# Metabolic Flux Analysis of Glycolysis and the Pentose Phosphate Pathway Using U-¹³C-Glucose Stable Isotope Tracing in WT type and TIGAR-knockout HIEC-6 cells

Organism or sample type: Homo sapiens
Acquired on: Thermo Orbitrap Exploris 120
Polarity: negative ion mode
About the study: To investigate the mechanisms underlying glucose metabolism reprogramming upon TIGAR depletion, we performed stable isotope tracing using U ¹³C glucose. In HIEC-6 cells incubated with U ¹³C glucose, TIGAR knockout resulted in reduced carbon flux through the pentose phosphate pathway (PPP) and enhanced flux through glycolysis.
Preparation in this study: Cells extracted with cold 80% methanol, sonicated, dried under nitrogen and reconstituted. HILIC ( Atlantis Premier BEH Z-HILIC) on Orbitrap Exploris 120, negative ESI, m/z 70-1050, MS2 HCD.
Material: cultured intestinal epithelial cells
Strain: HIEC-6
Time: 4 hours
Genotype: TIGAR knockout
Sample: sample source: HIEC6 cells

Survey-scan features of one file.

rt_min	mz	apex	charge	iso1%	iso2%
4.03	143.9914	3.0e5	-	-	-
4.03	119.0170	2.6e5	-	-	-
4.03	318.9744	2.0e5	-	-	-
4.03	649.0093	1.2e6	-	-	-
4.03	567.0061	1.1e6	-	-	-
4.03	731.0120	9.6e5	-	-	-
4.03	485.0032	8.7e5	-	-	-
4.03	509.0215	7.0e5	-	-	-
4.03	319.0946	6.4e5	-	-	-
4.03	92.0345	4.2e5	-	-	-
4.03	402.9999	3.7e5	-	-	-
4.04	727.9925	8.9e5	-	-	-
4.04	562.9880	7.4e5	-	-	-
4.04	772.9970	1.6e6	-	-	-
4.04	973.5294	9.0e5	-	-	-
4.04	492.9902	8.2e5	-	-	-
4.04	644.9912	7.3e5	-	-	-
4.04	76.2559	4.4e5	-	-	-
4.05	537.0168	1.7e6	-	-	-
4.05	118.9695	1.6e6	-	-	-
4.05	282.9757	1.1e6	-	-	-
4.05	610.9878	1.0e6	-	-	-
4.05	855.0000	9.9e5	-	-	-
4.05	937.0028	9.1e5	-	-	-
4.05	398.9819	8.7e5	-	-	-
4.05	200.9726	7.4e5	-	-	-
4.05	79.5606	1.8e6	-	-	-
4.05	127.0013	1.6e6	-	-	-
4.05	701.0225	1.4e6	-	-	-
4.05	528.9846	1.1e6	-	-	-
4.05	944.0370	8.3e5	-	-	-
4.05	114.9493	5.1e5	-	-	-
4.06	291.0075	1.4e6	-	-	-
4.06	288.0135	1.1e6	-	-	-
4.06	390.0337	9.4e5	-	-	-
4.06	774.9940	7.0e5	-	-	-
4.06	117.2578	4.3e5	-	-	-
4.06	317.9767	1.8e6	-	-	-
4.06	334.0497	1.3e6	-	-	-
4.06	862.0341	1.3e6	-	-	-
4.06	826.0682	1.0e6	-	-	-
4.06	252.0465	8.7e5	-	-	-
4.06	88.6722	8.1e5	-	-	-
4.06	96.7571	8.1e5	-	-	-
4.06	609.9940	6.1e5	-	-	-
4.06	269.8187	5.7e5	-	-	-
4.06	920.5476	1.5e6	-	-	-
4.06	416.0528	1.4e6	-	-	-
4.06	455.0135	1.3e6	-	-	-
4.06	308.0308	7.7e5	-	-	-
4.07	744.0648	1.7e6	-	-	-
4.07	106.7838	1.3e6	-	-	-
4.07	137.7589	6.6e5	-	-	-
4.07	472.0370	1.3e6	-	-	-
4.07	482.9865	7.8e5	-	-	-
4.07	581.0620	7.5e5	-	-	-
4.08	446.9816	8.4e5	-	-	-
4.08	97.7837	4.5e5	-	-	-
4.08	932.5278	1.0e6	-	-	-
4.09	373.0104	1.2e6	-	-	-
4.09	607.0942	9.6e5	-	-	-
4.09	1003.5527	8.4e5	-	-	-
4.09	114.9493	6.3e5	-	-	-
4.10	469.0119	1.2e6	-	-	-
4.10	1014.0289	1.5e6	-	-	-
4.10	619.0194	1.4e6	-	-	-
4.10	117.2580	5.2e5	-	-	-
4.11	964.0554	7.0e5	-	-	-
4.11	480.0009	9.7e5	-	-	-
4.11	137.7590	6.6e5	-	-	-
4.11	657.9997	5.9e5	-	-	-
4.11	234.9895	5.6e5	-	-	-
4.11	715.0794	1.5e6	-	-	-
4.11	447.0347	7.1e5	-	-	-
4.11	283.0286	6.2e5	-	-	-
4.11	981.1063	4.8e5	-	-	-
4.12	410.9872	1.2e6	-	-	-
4.12	1020.0834	8.4e5	-	-	-
4.12	1043.5515	1.1e6	-	-	-
4.12	480.9987	6.4e5	-	-	-
4.13	938.0811	1.7e6	-	-	-
4.13	70.4491	1.6e6	-	-	-
4.13	973.0281	1.2e6	-	-	-
4.13	607.0865	8.8e5	-	-	-
4.13	387.0423	1.7e6	-	-	-
4.13	469.0509	1.4e6	-	-	-
4.13	551.0595	1.4e6	-	-	-
4.14	882.0519	8.2e5	-	-	-
4.14	209.0044	7.2e5	-	-	-
4.14	305.0348	1.6e6	-	-	-
4.14	610.9880	6.1e5	-	-	-
4.15	447.0667	1.2e6	-	-	-
4.16	1014.5309	1.1e6	-	-	-
4.16	633.0083	1.1e6	-	-	-
4.16	373.0105	1.0e6	-	-	-
4.16	158.2599	4.5e5	-	-	-
4.17	657.9998	8.0e5	-	-	-
4.17	813.0152	6.0e5	-	-	-
4.17	76.2560	5.5e5	-	-	-
4.17	904.0089	1.0e6	-	-	-
4.17	178.7611	3.6e5	-	-	-
4.18	932.0265	1.5e6	1	44	-
4.18	390.0338	1.1e6	-	-	-
4.18	891.0250	1.1e6	-	-	-
4.18	797.0638	9.3e5	-	-	-
4.18	365.0315	5.7e5	-	-	-
4.18	99.0064	5.1e5	-	-	-
4.18	1014.0290	1.6e6	-	-	-
4.18	591.0247	7.0e5	-	-	-
4.18	168.9894	5.1e5	-	-	-
4.20	783.0253	4.2e5	-	-	-
4.20	731.0123	8.7e5	-	-	-
4.20	809.9958	5.7e5	-	-	-
4.20	482.9789	4.1e5	-	-	-
4.20	808.9970	3.0e5	-	-	-
4.20	1026.5121	5.3e5	-	-	-
4.20	82.0035	3.6e5	-	-	-
4.21	903.5075	5.4e5	-	-	-
4.21	263.0124	4.6e5	-	-	-
4.21	974.0308	4.4e5	-	-	-
4.22	862.5052	6.4e5	-	-	-
4.22	305.0065	4.8e5	-	-	-
4.22	223.0128	4.8e5	-	-	-
4.22	120.0316	4.5e5	-	-	-
4.22	692.9903	4.5e5	-	-	-
4.22	895.0175	4.1e5	-	-	-
4.22	305.0137	7.6e5	-	-	-
4.22	932.5280	7.1e5	-	-	-
4.22	726.9940	5.8e5	-	-	-
4.22	985.5100	4.8e5	-	-	-
4.22	693.0750	4.2e5	-	-	-
4.23	764.0367	1.4e6	1	26	-
4.23	846.0398	7.5e5	-	-	-
4.23	944.5084	5.5e5	-	-	-
4.23	249.0527	4.5e5	-	-	-
4.23	354.0216	1.8e6	-	-	-
4.23	518.0277	1.7e6	-	-	-
4.23	682.0337	1.7e6	1	26	-
4.23	492.9903	1.1e6	-	-	-
4.23	427.0187	9.1e5	-	-	-
4.23	740.0028	8.0e5	1	29	-
4.23	727.9917	7.7e5	-	-	-
4.23	272.0187	5.9e5	-	-	-
4.23	928.0430	4.0e5	-	-	-
4.23	981.0942	2.1e5	-	-	-
4.24	218.9583	3.5e5	-	-	-
4.24	116.0717	2.5e5	-	-	-
4.24	562.9879	9.3e5	-	-	-
4.24	891.5256	3.2e5	-	-	-
4.25	944.0065	8.2e5	-	-	-
4.25	822.0059	8.2e5	-	-	-
4.25	485.0032	5.0e5	-	-	-
4.25	650.0128	3.4e5	-	-	-
4.25	143.0236	2.9e5	-	-	-
4.25	810.9955	1.8e5	-	-	-
4.25	398.9820	9.6e5	-	-	-
4.25	345.0154	9.3e5	-	-	-
4.25	1037.9900	2.8e5	-	-	-
4.25	88.0404	2.4e5	-	-	-
4.25	987.0130	2.4e5	-	-	-
4.25	961.0013	2.1e5	-	-	-
4.25	645.9888	1.1e6	1	26	-
4.25	509.0217	1.1e6	-	-	-
4.25	567.0063	1.0e6	-	-	-
4.25	316.9788	7.3e5	-	-	-
4.25	862.0038	6.7e5	-	-	-
4.25	283.0285	5.7e5	-	-	-
4.25	263.0124	5.2e5	-	-	-
4.25	318.9744	4.7e5	-	-	-
4.25	996.9894	3.7e5	-	-	-
4.25	575.9969	3.1e5	-	-	-
4.25	933.0286	2.9e5	-	-	-
4.25	775.0789	2.4e5	-	-	-
4.26	563.9857	1.6e6	-	-	-
4.26	482.9871	8.5e5	-	-	-
4.26	644.9908	6.4e5	-	-	-
4.26	780.0010	4.4e5	-	-	-
4.26	99.0063	4.0e5	-	-	-
4.26	772.9967	3.0e5	-	-	-
4.26	403.0001	2.8e5	-	-	-
4.26	1026.0101	6.8e5	-	-	-
4.26	860.9957	2.0e5	-	-	-
4.26	751.4816	1.9e5	-	-	-
4.27	956.4890	2.5e5	-	-	-
4.27	1008.9694	4.8e5	-	-	-
4.27	915.4874	2.3e5	-	-	-
4.27	968.4694	1.7e5	-	-	-
4.28	141.0224	4.9e5	-	-	-
4.28	873.9847	4.6e5	2	59	-
4.28	945.0092	2.9e5	-	-	-
4.28	446.9817	2.5e5	-	-	-
4.28	823.0076	1.9e5	-	-	-
4.28	791.9817	4.9e5	2	53	-
4.28	833.4844	3.7e5	-	-	-
4.28	977.0212	3.1e5	1	43	-
4.28	696.9888	2.1e5	-	-	-
4.28	754.9733	1.7e5	-	-	-
4.29	112.9225	1.9e5	-	-	-
4.29	926.9668	4.5e5	1	41	-
4.29	750.9565	2.3e5	-	-	-
